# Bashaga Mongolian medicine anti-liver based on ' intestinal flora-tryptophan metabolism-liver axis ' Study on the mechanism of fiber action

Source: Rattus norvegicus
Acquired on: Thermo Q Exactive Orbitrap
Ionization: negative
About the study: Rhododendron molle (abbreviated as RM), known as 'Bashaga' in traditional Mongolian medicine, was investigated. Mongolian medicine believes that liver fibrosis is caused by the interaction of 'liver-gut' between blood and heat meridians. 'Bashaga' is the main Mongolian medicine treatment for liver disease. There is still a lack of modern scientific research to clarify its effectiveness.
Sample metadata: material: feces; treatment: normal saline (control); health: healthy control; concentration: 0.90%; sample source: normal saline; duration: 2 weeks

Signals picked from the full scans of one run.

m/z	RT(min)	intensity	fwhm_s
489.194	6.33	4.4e4	11
640.450	6.33	2.9e4	28
307.191	6.33	2.4e4	17
441.773	6.33	2.3e4	41
455.247	6.37	2.6e5	11
545.323	6.37	2.1e5	9
525.321	6.37	2.0e5	11
603.262	6.37	1.8e5	13
528.333	6.37	1.7e5	11
482.294	6.37	1.2e5	7
618.174	6.37	1.1e5	13
435.275	6.37	1.0e5	17
482.789	6.37	9.6e4	61
345.210	6.37	8.1e4	13
467.247	6.37	7.8e4	9
315.254	6.37	5.1e4	11
620.251	6.37	5.0e4	11
602.253	6.37	4.7e4	9
176.961	6.37	1.4e4	13
469.296	6.41	1.9e5	9
507.332	6.41	1.3e5	9
477.358	6.41	7.9e4	33
538.315	6.41	6.0e4	13
120.898	6.41	5.1e4	22
251.846	6.41	4.8e4	24
537.325	6.41	4.2e4	15
611.230	6.41	3.4e4	13
535.327	6.41	2.9e4	26
190.923	6.41	1.7e4	24
505.354	6.44	4.2e5	11
564.333	6.44	4.1e5	13
759.432	6.44	2.4e5	6
620.191	6.44	2.0e5	9
391.286	6.44	1.7e5	9
584.213	6.44	1.4e5	9
487.343	6.44	9.2e4	22
191.107	6.44	6.6e4	61
449.291	6.44	5.8e4	11
425.291	6.44	5.6e4	24
281.133	6.44	4.8e4	28
